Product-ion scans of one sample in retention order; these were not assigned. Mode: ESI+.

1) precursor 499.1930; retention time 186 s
| m/z | rel. int. |
|---|---|
| 83.0491 | 4 |
| 120.0783 | 4 |
| 168.1090 | 4 |
| 169.0446 | 4 |
| 176.0750 | 4 |
| 185.0968 | 4 |
| 241.1088 | 4 |
| 281.1595 | 5 |
| 286.0745 | 5 |
| 301.1546 | 4 |
| 323.0736 | 4 |
| 345.2125 | 4 |
| 363.1175 | 4 |
| 384.7759 | 5 |
| 389.2190 | 5 |
| 391.1943 | 4 |
| 419.1936 | 4 |
| 496.2082 | 4 |
| 496.6981 | 5 |
| 497.2094 | 6 |
| 497.2572 | 6 |
| 499.1975 | 100 |

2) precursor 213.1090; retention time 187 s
| m/z | rel. int. |
|---|---|
| 105.0333 | 24 |
| 106.0357 | 30 |
| 149.0588 | 49 |
| 150.0625 | 100 |
| 151.0662 | 7 |
| 213.1094 | 20 |

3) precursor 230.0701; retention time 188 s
| m/z | rel. int. |
|---|---|
| 77.0385 | 4 |
| 105.0330 | 62 |
| 106.0370 | 8 |
| 117.0006 | 2 |
| 145.0157 | 3 |
| 149.0588 | 19 |
| 150.0630 | 10 |
| 160.9915 | 5 |
| 163.0284 | 9 |
| 179.0015 | 17 |
| 180.0079 | 2 |
| 181.0382 | 7 |
| 197.0115 | 27 |
| 198.0156 | 3 |
| 207.0554 | 6 |
| 212.1010 | 3 |
| 215.0227 | 37 |
| 216.0272 | 3 |
| 225.0642 | 8 |
| 230.0704 | 100 |

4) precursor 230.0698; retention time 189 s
| m/z | rel. int. |
|---|---|
| 77.0381 | 3 |
| 95.0501 | 3 |
| 105.0330 | 61 |
| 106.0368 | 6 |
| 145.0165 | 2 |
| 149.0584 | 16 |
| 150.0624 | 9 |
| 160.9897 | 6 |
| 163.0262 | 9 |
| 179.0012 | 9 |
| 180.0047 | 2 |
| 181.0383 | 5 |
| 197.0117 | 24 |
| 198.0161 | 3 |
| 207.0537 | 10 |
| 212.1016 | 2 |
| 215.0224 | 29 |
| 216.0258 | 3 |
| 225.0642 | 7 |
| 230.0695 | 100 |

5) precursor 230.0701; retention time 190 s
| m/z | rel. int. |
|---|---|
| 77.0381 | 5 |
| 95.0490 | 3 |
| 105.0334 | 66 |
| 106.0362 | 5 |
| 145.0172 | 2 |
| 149.0584 | 15 |
| 150.0637 | 11 |
| 160.9908 | 10 |
| 163.0287 | 11 |
| 178.9996 | 10 |
| 181.0379 | 4 |
| 197.0116 | 24 |
| 198.0148 | 2 |
| 207.0548 | 8 |
| 212.0987 | 3 |
| 215.0222 | 37 |
| 216.0296 | 2 |
| 225.0647 | 10 |
| 230.0695 | 100 |

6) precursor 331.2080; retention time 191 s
| m/z | rel. int. |
|---|---|
| 137.0590 | 4 |
| 149.0600 | 63 |
| 179.0011 | 8 |
| 189.1090 | 2 |
| 215.0282 | 3 |
| 226.1008 | 3 |
| 227.0361 | 2 |
| 230.0710 | 13 |
| 231.0723 | 2 |
| 248.8813 | 2 |
| 299.2029 | 2 |
| 313.0598 | 2 |
| 329.1915 | 5 |
| 331.2090 | 100 |

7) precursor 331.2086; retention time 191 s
| m/z | rel. int. |
|---|---|
| 105.0319 | 3 |
| 124.0867 | 3 |
| 149.0593 | 76 |
| 226.1028 | 2 |
| 229.1713 | 2 |
| 230.0705 | 11 |
| 232.0701 | 3 |
| 282.0865 | 3 |
| 314.2078 | 2 |
| 329.1431 | 5 |
| 329.1921 | 4 |
| 331.2085 | 100 |

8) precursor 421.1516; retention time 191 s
| m/z | rel. int. |
|---|---|
| 105.0328 | 16 |
| 123.0434 | 3 |
| 149.0596 | 100 |
| 150.0634 | 15 |
| 179.0018 | 6 |
| 211.0621 | 5 |
| 211.0967 | 58 |
| 229.0730 | 7 |
| 230.0772 | 7 |
| 233.0803 | 4 |
| 247.0872 | 17 |
| 421.1561 | 25 |

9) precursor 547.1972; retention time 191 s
| m/z | rel. int. |
|---|---|
| 233.0780 | 14 |
| 337.1048 | 100 |
| 338.1078 | 16 |
| 339.1154 | 4 |

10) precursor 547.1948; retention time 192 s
| m/z | rel. int. |
|---|---|
| 233.0783 | 14 |
| 337.1045 | 100 |
| 338.1084 | 22 |
| 339.1089 | 5 |

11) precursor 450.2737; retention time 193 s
| m/z | rel. int. |
|---|---|
| 80.0556 | 10 |
| 89.0586 | 96 |
| 102.0648 | 12 |
| 105.0475 | 11 |
| 109.0636 | 12 |
| 124.0776 | 19 |
| 125.0960 | 11 |
| 131.0701 | 14 |
| 133.0850 | 100 |
| 146.0927 | 42 |
| 155.0990 | 10 |
| 177.1114 | 84 |
| 195.0860 | 13 |
| 199.1257 | 44 |
| 211.1000 | 12 |
| 221.1371 | 27 |
| 233.0790 | 15 |
| 243.1535 | 19 |
| 296.1509 | 15 |
| 356.1167 | 16 |
| 371.2378 | 15 |
| 447.7527 | 10 |

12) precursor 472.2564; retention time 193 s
| m/z | rel. int. |
|---|---|
| 99.0426 | 5 |
| 133.0881 | 8 |
| 144.0746 | 7 |
| 149.0585 | 7 |
| 166.0905 | 4 |
| 177.1096 | 10 |
| 188.0989 | 9 |
| 210.1136 | 10 |
| 221.1466 | 4 |
| 230.0716 | 5 |
| 232.1267 | 10 |
| 233.0771 | 19 |
| 261.1102 | 11 |
| 263.1292 | 6 |
| 265.1364 | 8 |
| 344.1728 | 5 |
| 461.2751 | 6 |
| 461.7687 | 10 |
| 469.2481 | 12 |
| 469.7586 | 8 |
| 470.2639 | 5 |
| 472.2568 | 100 |

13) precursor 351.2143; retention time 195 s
| m/z | rel. int. |
|---|---|
| 105.0136 | 4 |
| 105.0338 | 4 |
| 152.0450 | 4 |
| 171.1098 | 4 |
| 176.1239 | 5 |
| 178.9712 | 4 |
| 180.0430 | 4 |
| 194.8679 | 4 |
| 196.0889 | 3 |
| 225.0270 | 3 |
| 230.0752 | 4 |
| 235.0936 | 7 |
| 249.0483 | 4 |
| 293.1714 | 4 |
| 313.1804 | 4 |
| 319.0487 | 4 |
| 330.0443 | 5 |
| 333.2051 | 15 |
| 342.1215 | 5 |
| 349.1576 | 10 |
| 349.1974 | 5 |
| 351.2101 | 100 |

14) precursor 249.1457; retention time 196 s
| m/z | rel. int. |
|---|---|
| 81.0714 | 3 |
| 83.0539 | 5 |
| 93.0701 | 6 |
| 105.0345 | 3 |
| 106.0371 | 4 |
| 112.0426 | 4 |
| 122.0275 | 4 |
| 129.0916 | 4 |
| 139.0237 | 3 |
| 143.0288 | 4 |
| 166.1365 | 4 |
| 197.0114 | 4 |
| 199.0275 | 3 |
| 215.0258 | 5 |
| 220.1057 | 4 |
| 221.0738 | 4 |
| 221.1309 | 4 |
| 224.9422 | 4 |
| 226.0093 | 3 |
| 233.1129 | 6 |
| 236.1007 | 4 |
| 249.1442 | 100 |

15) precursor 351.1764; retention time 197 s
| m/z | rel. int. |
|---|---|
| 86.1007 | 7 |
| 149.0549 | 5 |
| 149.0979 | 5 |
| 185.1332 | 6 |
| 189.0472 | 5 |
| 191.0593 | 7 |
| 205.1505 | 5 |
| 209.0692 | 20 |
| 215.0277 | 5 |
| 235.0952 | 47 |
| 236.0969 | 9 |
| 251.1272 | 7 |
| 258.1084 | 5 |
| 264.1091 | 6 |
| 265.8156 | 5 |
| 277.0988 | 13 |
| 293.1378 | 16 |
| 307.1495 | 6 |
| 333.2016 | 12 |
| 349.1634 | 13 |
| 349.1951 | 13 |
| 351.1801 | 100 |

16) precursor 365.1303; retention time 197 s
| m/z | rel. int. |
|---|---|
| 105.0334 | 2 |
| 137.0994 | 1 |
| 149.0595 | 2 |
| 153.0866 | 1 |
| 185.9508 | 2 |
| 188.9893 | 1 |
| 191.0634 | 1 |
| 197.0152 | 1 |
| 209.0659 | 2 |
| 215.0205 | 2 |
| 250.1584 | 1 |
| 251.1246 | 6 |
| 274.2537 | 1 |
| 285.0584 | 1 |
| 289.0416 | 1 |
| 293.1337 | 3 |
| 324.0514 | 1 |
| 349.1961 | 2 |
| 349.4246 | 1 |
| 363.1541 | 2 |
| 363.1834 | 1 |
| 365.1344 | 100 |

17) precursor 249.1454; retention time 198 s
| m/z | rel. int. |
|---|---|
| 95.0509 | 6 |
| 105.0351 | 7 |
| 105.0567 | 5 |
| 113.0590 | 6 |
| 117.0874 | 8 |
| 130.0808 | 7 |
| 137.0819 | 7 |
| 138.0957 | 6 |
| 152.0422 | 6 |
| 161.0472 | 6 |
| 173.0641 | 7 |
| 184.1052 | 11 |
| 191.0652 | 15 |
| 204.0788 | 8 |
| 208.1098 | 10 |
| 215.0326 | 8 |
| 218.9391 | 6 |
| 221.0705 | 7 |
| 223.0299 | 7 |
| 223.0779 | 7 |
| 224.0398 | 7 |
| 249.1468 | 100 |

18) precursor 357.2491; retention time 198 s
| m/z | rel. int. |
|---|---|
| 105.0343 | 28 |
| 117.0909 | 9 |
| 120.0802 | 12 |
| 145.0115 | 9 |
| 155.1056 | 15 |
| 163.0712 | 37 |
| 183.0614 | 11 |
| 186.1202 | 22 |
| 205.0485 | 13 |
| 206.1525 | 9 |
| 209.0752 | 13 |
| 255.0221 | 9 |
| 261.0758 | 9 |
| 279.2042 | 10 |
| 285.0729 | 13 |
| 307.0496 | 9 |
| 315.9426 | 9 |
| 341.1723 | 9 |
| 355.1690 | 9 |
| 355.2072 | 10 |
| 355.2852 | 17 |
| 357.2501 | 100 |

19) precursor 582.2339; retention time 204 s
| m/z | rel. int. |
|---|---|
| 124.0382 | 18 |
| 133.0717 | 16 |
| 133.0855 | 18 |
| 159.9445 | 15 |
| 166.0759 | 14 |
| 177.1088 | 22 |
| 198.1200 | 13 |
| 209.0777 | 23 |
| 265.1416 | 15 |
| 267.1596 | 45 |
| 268.0861 | 100 |
| 337.1026 | 73 |
| 364.2035 | 14 |
| 365.1417 | 16 |
| 373.1830 | 14 |
| 503.2975 | 15 |
| 555.1400 | 13 |
| 571.8326 | 15 |
| 579.3102 | 19 |
| 579.8159 | 28 |
| 580.3448 | 41 |
| 582.2425 | 51 |

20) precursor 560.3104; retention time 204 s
| m/z | rel. int. |
|---|---|
| 80.0544 | 14 |
| 87.0429 | 17 |
| 89.0610 | 81 |
| 133.0872 | 45 |
| 177.1142 | 56 |
| 190.1233 | 13 |
| 199.1240 | 16 |
| 221.1384 | 14 |
| 243.1527 | 26 |
| 249.1451 | 20 |
| 254.1418 | 17 |
| 265.1685 | 19 |
| 292.1451 | 12 |
| 299.1654 | 12 |
| 337.1082 | 30 |
| 349.1628 | 17 |
| 549.3179 | 14 |
| 557.3182 | 25 |
| 557.8355 | 27 |
| 558.2112 | 14 |
| 558.3313 | 17 |
| 560.3124 | 100 |

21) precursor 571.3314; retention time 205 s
| m/z | rel. int. |
|---|---|
| 80.0552 | 11 |
| 89.0597 | 57 |
| 133.0857 | 100 |
| 144.0783 | 13 |
| 166.0900 | 27 |
| 177.1150 | 16 |
| 184.0718 | 14 |
| 188.1159 | 10 |
| 210.1171 | 16 |
| 221.1032 | 12 |
| 221.1368 | 18 |
| 224.1295 | 9 |
| 232.1352 | 23 |
| 235.0927 | 10 |
| 254.1377 | 11 |
| 337.1091 | 27 |
| 353.1937 | 9 |
| 365.1384 | 34 |
| 365.1927 | 9 |
| 568.2885 | 11 |
| 569.2562 | 17 |
| 571.3348 | 23 |

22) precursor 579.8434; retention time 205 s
| m/z | rel. int. |
|---|---|
| 89.0594 | 93 |
| 101.0203 | 30 |
| 121.0616 | 30 |
| 124.0403 | 39 |
| 133.0821 | 76 |
| 134.0912 | 32 |
| 173.0828 | 29 |
| 177.0548 | 27 |
| 210.1127 | 45 |
| 232.1347 | 47 |
| 250.0715 | 28 |
| 254.1391 | 69 |
| 265.1484 | 32 |
| 267.1560 | 88 |
| 269.0804 | 31 |
| 337.1039 | 100 |
| 371.2346 | 29 |
| 391.1653 | 33 |
| 530.1614 | 28 |
| 568.8612 | 32 |
| 571.3326 | 65 |
| 579.8475 | 84 |

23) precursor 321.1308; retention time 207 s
| m/z | rel. int. |
|---|---|
| 99.0429 | 5 |
| 101.0583 | 6 |
| 121.0993 | 5 |
| 123.0415 | 6 |
| 135.0427 | 5 |
| 151.0356 | 11 |
| 178.1228 | 6 |
| 203.0579 | 5 |
| 208.0293 | 5 |
| 210.0651 | 6 |
| 221.0795 | 7 |
| 228.0171 | 6 |
| 241.0831 | 5 |
| 253.0406 | 6 |
| 265.0113 | 5 |
| 267.0377 | 6 |
| 284.1322 | 5 |
| 288.1008 | 5 |
| 291.2138 | 5 |
| 301.1939 | 5 |
| 315.1169 | 6 |
| 321.1270 | 100 |

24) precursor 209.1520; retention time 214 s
| m/z | rel. int. |
|---|---|
| 77.0394 | 10 |
| 81.0318 | 8 |
| 95.0842 | 8 |
| 99.0438 | 27 |
| 105.0326 | 43 |
| 119.0617 | 7 |
| 125.0567 | 9 |
| 127.0781 | 7 |
| 133.0034 | 10 |
| 133.0972 | 24 |
| 147.1084 | 8 |
| 149.0611 | 100 |
| 151.1108 | 8 |
| 151.1520 | 10 |
| 158.1212 | 7 |
| 166.0837 | 10 |
| 169.0241 | 9 |
| 171.9718 | 11 |
| 173.1352 | 11 |
| 180.0387 | 9 |
| 181.0388 | 7 |
| 197.0153 | 6 |

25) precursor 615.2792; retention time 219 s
| m/z | rel. int. |
|---|---|
| 121.0661 | 36 |
| 139.0760 | 100 |
| 153.0874 | 9 |
| 278.1121 | 9 |
| 283.1187 | 9 |
| 300.8614 | 8 |
| 301.1307 | 48 |
| 302.1315 | 13 |
| 303.1239 | 10 |
| 303.1566 | 11 |
| 335.0869 | 10 |
| 337.1041 | 19 |
| 365.1314 | 8 |
| 374.0322 | 8 |
| 402.1537 | 9 |
| 403.1764 | 9 |
| 436.2263 | 10 |
| 458.1098 | 11 |
| 594.4081 | 10 |
| 608.3373 | 9 |
| 613.2878 | 12 |
| 613.3467 | 10 |

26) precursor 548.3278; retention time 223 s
| m/z | rel. int. |
|---|---|
| 133.0875 | 8 |
| 167.0913 | 3 |
| 168.1113 | 4 |
| 188.0696 | 3 |
| 233.0768 | 18 |
| 298.1777 | 5 |
| 299.1734 | 3 |
| 335.1834 | 5 |
| 337.1043 | 100 |
| 338.1082 | 19 |
| 421.9329 | 3 |
| 459.3036 | 3 |

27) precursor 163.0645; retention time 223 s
| m/z | rel. int. |
|---|---|
| 105.0328 | 100 |
| 117.0676 | 16 |
| 119.0448 | 18 |
| 121.1040 | 14 |
| 122.0571 | 16 |
| 124.0445 | 16 |
| 145.0219 | 37 |
| 160.0731 | 14 |

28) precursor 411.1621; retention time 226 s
| m/z | rel. int. |
|---|---|
| 79.0519 | 7 |
| 97.1015 | 8 |
| 101.0671 | 7 |
| 105.0746 | 9 |
| 109.1010 | 9 |
| 121.1013 | 14 |
| 205.1240 | 7 |
| 211.0959 | 9 |
| 230.9856 | 8 |
| 235.2240 | 8 |
| 237.0658 | 7 |
| 249.1133 | 7 |
| 251.1289 | 9 |
| 257.0431 | 11 |
| 291.1223 | 8 |
| 317.0940 | 8 |
| 351.1336 | 15 |
| 358.1980 | 9 |
| 382.1189 | 7 |
| 409.2188 | 19 |
| 409.2521 | 19 |
| 411.1583 | 100 |

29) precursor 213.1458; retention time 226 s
| m/z | rel. int. |
|---|---|
| 85.0665 | 7 |
| 100.0446 | 7 |
| 105.0333 | 19 |
| 106.0062 | 7 |
| 119.0853 | 8 |
| 135.1145 | 9 |
| 136.1186 | 22 |
| 142.0387 | 8 |
| 149.0545 | 9 |
| 150.0612 | 26 |
| 151.0284 | 8 |
| 151.0632 | 10 |
| 167.0759 | 8 |
| 175.1414 | 12 |
| 176.1568 | 14 |
| 194.1609 | 22 |
| 199.9996 | 7 |
| 202.0815 | 14 |
| 202.1060 | 7 |
| 210.1512 | 12 |
| 211.0342 | 9 |
| 213.1467 | 100 |

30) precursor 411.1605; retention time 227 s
| m/z | rel. int. |
|---|---|
| 108.0903 | 8 |
| 131.0879 | 5 |
| 149.0937 | 6 |
| 173.0514 | 5 |
| 209.1012 | 7 |
| 209.1266 | 5 |
| 231.0542 | 5 |
| 241.0409 | 5 |
| 269.1513 | 6 |
| 290.8367 | 8 |
| 291.1190 | 7 |
| 308.1072 | 5 |
| 308.9363 | 5 |
| 338.1551 | 6 |
| 351.1139 | 5 |
| 353.1522 | 5 |
| 371.7872 | 6 |
| 375.2157 | 5 |
| 375.2593 | 5 |
| 392.1605 | 8 |
| 409.2591 | 14 |
| 411.1622 | 100 |

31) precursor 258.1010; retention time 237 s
| m/z | rel. int. |
|---|---|
| 105.0332 | 17 |
| 105.0489 | 5 |
| 106.0380 | 5 |
| 117.0007 | 3 |
| 117.0910 | 4 |
| 151.0322 | 3 |
| 160.9909 | 18 |
| 163.0769 | 13 |
| 164.0774 | 8 |
| 177.0640 | 4 |
| 179.0015 | 21 |
| 191.0563 | 3 |
| 197.0128 | 35 |
| 197.0842 | 20 |
| 198.0207 | 6 |
| 206.0906 | 13 |
| 209.0583 | 4 |
| 211.0293 | 3 |
| 215.0231 | 62 |
| 218.0701 | 3 |
| 240.1330 | 4 |
| 258.1021 | 100 |

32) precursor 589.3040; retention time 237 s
| m/z | rel. int. |
|---|---|
| 215.0215 | 8 |
| 261.1085 | 23 |
| 299.1365 | 23 |
| 301.1508 | 11 |
| 333.1838 | 23 |
| 334.1845 | 9 |
| 337.1026 | 7 |
| 346.1913 | 35 |
| 347.1938 | 12 |
| 348.2079 | 24 |
| 349.1948 | 14 |
| 350.2059 | 11 |
| 404.1944 | 9 |
| 405.1989 | 9 |
| 406.2166 | 30 |
| 407.2238 | 9 |
| 421.2388 | 20 |
| 464.2188 | 70 |
| 465.2266 | 54 |
| 466.2335 | 80 |
| 467.2403 | 20 |
| 589.3065 | 100 |

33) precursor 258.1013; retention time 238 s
| m/z | rel. int. |
|---|---|
| 105.0336 | 19 |
| 106.0384 | 4 |
| 112.9916 | 2 |
| 116.9999 | 2 |
| 117.0914 | 5 |
| 145.0732 | 3 |
| 160.9919 | 13 |
| 163.0755 | 15 |
| 164.0788 | 7 |
| 173.0492 | 3 |
| 179.0008 | 23 |
| 191.0602 | 4 |
| 197.0110 | 32 |
| 197.0836 | 26 |
| 198.0161 | 4 |
| 206.0887 | 16 |
| 209.0694 | 6 |
| 215.0222 | 46 |
| 216.0255 | 5 |
| 233.0271 | 3 |
| 255.0535 | 3 |
| 258.1018 | 100 |

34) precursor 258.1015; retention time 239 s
| m/z | rel. int. |
|---|---|
| 105.0332 | 18 |
| 117.0913 | 3 |
| 118.0945 | 3 |
| 124.0481 | 3 |
| 145.0685 | 6 |
| 160.9914 | 9 |
| 163.0733 | 19 |
| 164.0779 | 15 |
| 179.0018 | 24 |
| 180.0059 | 4 |
| 191.0630 | 3 |
| 197.0126 | 43 |
| 197.0823 | 21 |
| 198.0152 | 3 |
| 206.0886 | 11 |
| 209.0674 | 3 |
| 215.0224 | 58 |
| 216.0266 | 5 |
| 233.0274 | 5 |
| 239.1286 | 3 |
| 240.1331 | 3 |
| 258.1028 | 100 |

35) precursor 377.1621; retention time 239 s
| m/z | rel. int. |
|---|---|
| 179.0019 | 6 |
| 197.0108 | 9 |
| 197.0826 | 6 |
| 215.0221 | 9 |
| 258.1019 | 100 |
| 259.1066 | 5 |
| 295.0851 | 5 |
| 313.0971 | 4 |

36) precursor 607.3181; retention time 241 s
| m/z | rel. int. |
|---|---|
| 166.0920 | 11 |
| 180.1043 | 11 |
| 199.0643 | 9 |
| 247.0851 | 28 |
| 261.1068 | 48 |
| 262.1098 | 19 |
| 269.1019 | 19 |
| 287.1183 | 9 |
| 295.0827 | 10 |
| 312.1436 | 8 |
| 333.1829 | 13 |
| 351.1833 | 26 |
| 365.1375 | 78 |
| 366.1412 | 75 |
| 366.1981 | 9 |
| 367.1390 | 13 |
| 367.2099 | 12 |
| 369.1968 | 50 |
| 370.2043 | 11 |
| 387.2075 | 100 |
| 388.2091 | 19 |
| 607.3177 | 92 |

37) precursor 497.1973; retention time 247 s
| m/z | rel. int. |
|---|---|
| 127.0434 | 4 |
| 157.1025 | 3 |
| 173.0206 | 3 |
| 213.0830 | 3 |
| 225.1049 | 3 |
| 259.0938 | 72 |
| 260.1040 | 6 |
| 261.1098 | 100 |
| 262.1110 | 15 |
| 317.1389 | 4 |
| 370.1971 | 4 |
| 377.1543 | 11 |
| 437.1830 | 8 |
| 492.2068 | 3 |
| 495.2510 | 5 |
| 497.1981 | 80 |

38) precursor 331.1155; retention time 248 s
| m/z | rel. int. |
|---|---|
| 105.0322 | 8 |
| 123.0784 | 3 |
| 149.0592 | 100 |
| 150.0602 | 7 |
| 182.1153 | 4 |
| 247.0115 | 3 |
| 329.1216 | 3 |
| 329.1605 | 6 |
| 331.1178 | 64 |

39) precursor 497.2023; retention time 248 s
| m/z | rel. int. |
|---|---|
| 259.0930 | 100 |
| 260.0966 | 16 |
| 261.1092 | 76 |
| 262.1132 | 11 |
| 317.1400 | 4 |
| 437.1765 | 9 |
| 497.1997 | 34 |

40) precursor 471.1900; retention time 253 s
| m/z | rel. int. |
|---|---|
| 180.0979 | 9 |
| 191.0778 | 8 |
| 209.1528 | 10 |
| 227.0607 | 17 |
| 233.0767 | 19 |
| 245.0699 | 21 |
| 245.1097 | 11 |
| 245.1454 | 11 |
| 261.0441 | 12 |
| 261.1091 | 77 |
| 262.1136 | 16 |
| 263.0792 | 23 |
| 265.1025 | 9 |
| 301.0917 | 26 |
| 310.6820 | 9 |
| 311.1300 | 8 |
| 319.1023 | 9 |
| 337.2525 | 15 |
| 355.2162 | 8 |
| 355.2598 | 16 |
| 455.2983 | 10 |
| 471.1964 | 100 |

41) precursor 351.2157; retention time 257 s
| m/z | rel. int. |
|---|---|
| 123.0400 | 6 |
| 128.0606 | 5 |
| 133.0705 | 9 |
| 135.0784 | 8 |
| 137.0191 | 5 |
| 145.1072 | 5 |
| 147.0779 | 6 |
| 149.0615 | 11 |
| 197.1322 | 5 |
| 201.0640 | 5 |
| 202.9604 | 6 |
| 205.1241 | 10 |
| 219.0721 | 7 |
| 249.0351 | 5 |
| 251.1028 | 8 |
| 264.1546 | 6 |
| 298.1916 | 6 |
| 311.6873 | 5 |
| 323.8685 | 9 |
| 331.0415 | 10 |
| 349.1900 | 20 |
| 351.2137 | 100 |

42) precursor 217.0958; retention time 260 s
| m/z | rel. int. |
|---|---|
| 95.0508 | 8 |
| 105.0370 | 33 |
| 106.0388 | 7 |
| 149.0598 | 9 |
| 156.9931 | 12 |
| 159.0788 | 9 |
| 161.0244 | 7 |
| 177.1056 | 9 |
| 186.0674 | 10 |
| 187.0004 | 9 |
| 194.1085 | 12 |
| 195.0459 | 38 |
| 195.1060 | 6 |
| 195.1302 | 13 |
| 197.0173 | 9 |
| 204.0628 | 12 |
| 204.1027 | 8 |
| 205.0593 | 11 |
| 207.0611 | 8 |
| 215.0419 | 23 |
| 215.1009 | 7 |
| 217.0988 | 100 |

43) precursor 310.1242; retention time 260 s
| m/z | rel. int. |
|---|---|
| 100.0210 | 45 |
| 116.0155 | 55 |
| 117.0216 | 4 |
| 118.0299 | 27 |
| 139.1079 | 5 |
| 150.9827 | 4 |
| 155.1070 | 4 |
| 166.9548 | 100 |
| 169.1319 | 4 |
| 174.0993 | 4 |
| 189.1655 | 5 |
| 197.9995 | 8 |
| 200.0015 | 4 |
| 223.0177 | 25 |
| 235.0880 | 4 |
| 254.0638 | 16 |
| 255.0454 | 5 |
| 275.2011 | 4 |
| 279.0682 | 4 |
| 279.0877 | 5 |
| 293.2136 | 13 |
| 310.1258 | 22 |

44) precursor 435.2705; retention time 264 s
| m/z | rel. int. |
|---|---|
| 143.0368 | 4 |
| 150.0660 | 5 |
| 153.9779 | 4 |
| 163.0741 | 4 |
| 164.0862 | 5 |
| 230.0164 | 6 |
| 233.0763 | 7 |
| 239.1291 | 5 |
| 272.1284 | 5 |
| 285.1460 | 6 |
| 287.2399 | 4 |
| 293.1798 | 5 |
| 324.1145 | 4 |
| 335.1605 | 4 |
| 390.9860 | 7 |
| 399.2432 | 6 |
| 415.1581 | 5 |
| 416.2919 | 5 |
| 421.0516 | 5 |
| 432.8665 | 6 |
| 433.2567 | 24 |
| 435.2702 | 100 |

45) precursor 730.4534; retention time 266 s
| m/z | rel. int. |
|---|---|
| 174.1065 | 14 |
| 182.0844 | 21 |
| 280.1770 | 13 |
| 284.1117 | 11 |
| 313.1941 | 33 |
| 337.1074 | 18 |
| 359.2195 | 13 |
| 363.2253 | 15 |
| 369.2329 | 13 |
| 406.2595 | 12 |
| 413.2390 | 13 |
| 479.2630 | 16 |
| 480.2948 | 15 |
| 481.2920 | 14 |
| 544.6437 | 12 |
| 564.1827 | 12 |
| 605.3795 | 36 |
| 606.3803 | 18 |
| 607.3835 | 13 |
| 727.4393 | 13 |
| 728.4263 | 19 |
| 730.4500 | 100 |

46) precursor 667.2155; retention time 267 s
| m/z | rel. int. |
|---|---|
| 337.1052 | 51 |
| 338.1052 | 12 |
| 353.0994 | 100 |
| 354.1021 | 16 |
| 355.1045 | 3 |

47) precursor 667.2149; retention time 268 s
| m/z | rel. int. |
|---|---|
| 337.1043 | 55 |
| 338.1066 | 10 |
| 353.0992 | 100 |
| 354.1034 | 19 |

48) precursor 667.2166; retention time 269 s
| m/z | rel. int. |
|---|---|
| 143.0691 | 3 |
| 335.1829 | 4 |
| 337.1050 | 54 |
| 338.1056 | 12 |
| 353.1005 | 100 |
| 354.1041 | 24 |
| 355.1058 | 6 |

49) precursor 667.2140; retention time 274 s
| m/z | rel. int. |
|---|---|
| 335.1812 | 9 |
| 335.2176 | 5 |
| 337.1054 | 100 |
| 338.1098 | 22 |
| 339.1135 | 4 |
| 353.1005 | 74 |
| 354.1014 | 18 |

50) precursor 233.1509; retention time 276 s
| m/z | rel. int. |
|---|---|
| 84.9609 | 12 |
| 105.0294 | 17 |
| 118.0637 | 13 |
| 133.0728 | 11 |
| 160.9888 | 20 |
| 172.9336 | 14 |
| 184.9312 | 10 |
| 187.0592 | 9 |
| 189.0896 | 10 |
| 195.9294 | 9 |
| 197.0118 | 20 |
| 202.1796 | 23 |
| 209.0682 | 39 |
| 215.0238 | 23 |
| 215.0812 | 11 |
| 219.0671 | 14 |
| 222.8339 | 14 |
| 233.1503 | 100 |

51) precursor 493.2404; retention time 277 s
| m/z | rel. int. |
|---|---|
| 107.0837 | 8 |
| 146.9955 | 5 |
| 148.9708 | 5 |
| 151.0365 | 6 |
| 192.1413 | 4 |
| 212.0742 | 5 |
| 227.0487 | 5 |
| 230.9075 | 6 |
| 242.2815 | 6 |
| 249.1083 | 11 |
| 295.1174 | 8 |
| 296.0995 | 9 |
| 322.1107 | 6 |
| 330.2115 | 5 |
| 335.1453 | 6 |
| 399.0970 | 5 |
| 403.1478 | 5 |
| 479.6915 | 5 |
| 490.3340 | 9 |
| 491.2512 | 6 |
| 491.3027 | 8 |
| 493.2437 | 100 |

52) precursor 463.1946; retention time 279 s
| m/z | rel. int. |
|---|---|
| 124.0372 | 3 |
| 125.0945 | 4 |
| 159.0670 | 3 |
| 171.0084 | 3 |
| 203.0995 | 3 |
| 233.0752 | 3 |
| 234.0862 | 3 |
| 261.1122 | 4 |
| 268.1384 | 3 |
| 277.1378 | 3 |
| 291.1240 | 3 |
| 304.1376 | 3 |
| 304.7175 | 3 |
| 318.9729 | 4 |
| 319.0864 | 3 |
| 345.1158 | 4 |
| 347.1099 | 23 |
| 425.2209 | 3 |
| 427.0399 | 3 |
| 430.2934 | 3 |
| 461.2895 | 5 |
| 463.1935 | 100 |

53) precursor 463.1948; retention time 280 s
| m/z | rel. int. |
|---|---|
| 97.0188 | 3 |
| 133.0194 | 3 |
| 154.1251 | 3 |
| 166.1055 | 4 |
| 219.1748 | 4 |
| 233.0744 | 4 |
| 241.1419 | 4 |
| 280.0951 | 3 |
| 281.1343 | 3 |
| 334.0986 | 3 |
| 334.1358 | 3 |
| 344.1340 | 3 |
| 344.6845 | 3 |
| 347.1109 | 11 |
| 349.1248 | 3 |
| 357.2815 | 6 |
| 359.1567 | 3 |
| 373.1620 | 5 |
| 382.8794 | 3 |
| 393.2015 | 4 |
| 461.2120 | 4 |
| 463.1947 | 100 |

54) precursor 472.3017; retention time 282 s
| m/z | rel. int. |
|---|---|
| 117.0921 | 4 |
| 127.0835 | 4 |
| 146.0667 | 4 |
| 183.0335 | 4 |
| 224.9561 | 4 |
| 225.0819 | 4 |
| 233.0725 | 5 |
| 248.0782 | 4 |
| 253.0213 | 5 |
| 261.1074 | 10 |
| 267.1810 | 4 |
| 269.1291 | 4 |
| 350.1221 | 4 |
| 397.2665 | 5 |
| 403.2094 | 6 |
| 412.2395 | 5 |
| 415.0089 | 6 |
| 426.2656 | 5 |
| 441.8084 | 4 |
| 454.2670 | 5 |
| 454.2927 | 5 |
| 472.3026 | 100 |

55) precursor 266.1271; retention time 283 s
| m/z | rel. int. |
|---|---|
| 89.0233 | 24 |
| 126.9654 | 15 |
| 128.0160 | 18 |
| 140.0064 | 17 |
| 140.9978 | 16 |
| 154.0022 | 58 |
| 155.0459 | 18 |
| 160.0712 | 17 |
| 163.0061 | 42 |
| 168.0363 | 51 |
| 180.0695 | 20 |
| 182.0363 | 100 |
| 183.0355 | 23 |
| 191.0369 | 63 |
| 192.0976 | 16 |
| 210.0660 | 93 |
| 219.0594 | 36 |
| 220.0778 | 18 |
| 237.0641 | 54 |
| 238.0981 | 69 |
| 247.0481 | 24 |
| 254.1412 | 36 |

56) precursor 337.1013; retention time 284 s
| m/z | rel. int. |
|---|---|
| 119.0846 | 1 |
| 179.1089 | 1 |
| 180.1024 | 1 |
| 182.9716 | 1 |
| 197.0222 | 1 |
| 197.0798 | 1 |
| 203.1463 | 1 |
| 269.1347 | 1 |
| 279.2381 | 1 |
| 282.1323 | 1 |
| 332.3699 | 1 |
| 335.2169 | 16 |
| 337.1038 | 100 |

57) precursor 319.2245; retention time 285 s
| m/z | rel. int. |
|---|---|
| 97.0656 | 9 |
| 112.9929 | 6 |
| 125.0996 | 9 |
| 140.1337 | 8 |
| 150.0601 | 8 |
| 177.0972 | 7 |
| 182.9897 | 11 |
| 191.1431 | 7 |
| 219.0419 | 9 |
| 239.1675 | 7 |
| 249.1604 | 10 |
| 267.1083 | 13 |
| 270.9340 | 13 |
| 275.0718 | 7 |
| 277.0490 | 8 |
| 281.2717 | 8 |
| 291.1273 | 12 |
| 295.3045 | 7 |
| 297.9206 | 8 |
| 301.1390 | 7 |
| 317.2169 | 7 |
| 319.2230 | 100 |

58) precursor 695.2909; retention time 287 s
| m/z | rel. int. |
|---|---|
| 93.0707 | 7 |
| 95.0480 | 12 |
| 198.0553 | 8 |
| 206.1221 | 8 |
| 295.1566 | 8 |
| 303.1762 | 7 |
| 327.2155 | 7 |
| 335.0823 | 8 |
| 337.1132 | 10 |
| 347.0223 | 8 |
| 353.1855 | 7 |
| 365.1349 | 21 |
| 381.1044 | 8 |
| 383.1883 | 7 |
| 389.1693 | 8 |
| 413.2595 | 7 |
| 452.0424 | 9 |
| 455.1996 | 10 |
| 522.7242 | 7 |
| 636.2545 | 8 |
| 637.3387 | 8 |
| 695.2936 | 100 |

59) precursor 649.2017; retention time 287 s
| m/z | rel. int. |
|---|---|
| 335.0892 | 13 |
| 336.0908 | 4 |
| 337.1047 | 100 |
| 338.1067 | 14 |

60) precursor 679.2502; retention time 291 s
| m/z | rel. int. |
|---|---|
| 109.0765 | 3 |
| 115.9612 | 3 |
| 200.9607 | 4 |
| 287.1578 | 3 |
| 311.1102 | 3 |
| 330.8480 | 4 |
| 337.1030 | 54 |
| 338.1095 | 13 |
| 350.9371 | 4 |
| 357.2754 | 4 |
| 365.1366 | 100 |
| 365.1942 | 3 |
| 365.2281 | 3 |
| 366.1342 | 21 |
| 367.1393 | 6 |
| 367.2109 | 5 |
| 403.1413 | 4 |
| 420.3677 | 3 |
| 550.5865 | 4 |
| 619.6107 | 3 |
| 659.0343 | 3 |
| 677.1612 | 4 |

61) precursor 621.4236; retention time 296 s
| m/z | rel. int. |
|---|---|
| 107.0419 | 3 |
| 185.0894 | 3 |
| 192.1160 | 3 |
| 204.9753 | 4 |
| 230.1328 | 3 |
| 233.0784 | 5 |
| 234.0817 | 4 |
| 261.1113 | 3 |
| 306.9255 | 2 |
| 307.0935 | 3 |
| 310.1732 | 3 |
| 337.1027 | 6 |
| 355.2487 | 3 |
| 365.1371 | 3 |
| 375.1195 | 3 |
| 385.1173 | 3 |
| 403.2346 | 2 |
| 435.2470 | 3 |
| 550.3019 | 3 |
| 591.2451 | 4 |
| 619.3387 | 3 |
| 621.4199 | 100 |

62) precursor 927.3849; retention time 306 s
| m/z | rel. int. |
|---|---|
| 141.0725 | 3 |
| 167.0841 | 9 |
| 175.1092 | 3 |
| 199.1137 | 5 |
| 222.1330 | 3 |
| 239.1393 | 4 |
| 247.1538 | 7 |
| 305.1895 | 5 |
| 306.1838 | 5 |
| 365.2156 | 4 |
| 627.2722 | 5 |
| 687.2905 | 5 |
| 747.3091 | 4 |
| 807.3422 | 6 |
| 808.3461 | 4 |
| 867.3557 | 15 |
| 868.3842 | 10 |
| 922.9401 | 5 |
| 923.0123 | 41 |
| 923.9539 | 3 |
| 924.0143 | 19 |
| 927.3875 | 100 |

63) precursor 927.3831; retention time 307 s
| m/z | rel. int. |
|---|---|
| 131.0833 | 3 |
| 169.0982 | 3 |
| 181.1031 | 5 |
| 195.1107 | 4 |
| 305.1897 | 5 |
| 321.9230 | 3 |
| 365.2043 | 3 |
| 377.0559 | 3 |
| 425.2303 | 5 |
| 447.2082 | 4 |
| 567.2551 | 3 |
| 627.2750 | 3 |
| 628.2739 | 3 |
| 687.2964 | 5 |
| 748.3214 | 4 |
| 790.9879 | 5 |
| 807.3417 | 6 |
| 867.3623 | 18 |
| 868.3710 | 7 |
| 923.0172 | 29 |
| 924.0163 | 10 |
| 927.3867 | 100 |

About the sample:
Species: Homo sapiens
Acquired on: maXis
Run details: material: feces
Study: Danone fermentation study
Tags: fecal, fermentation, fermented foods
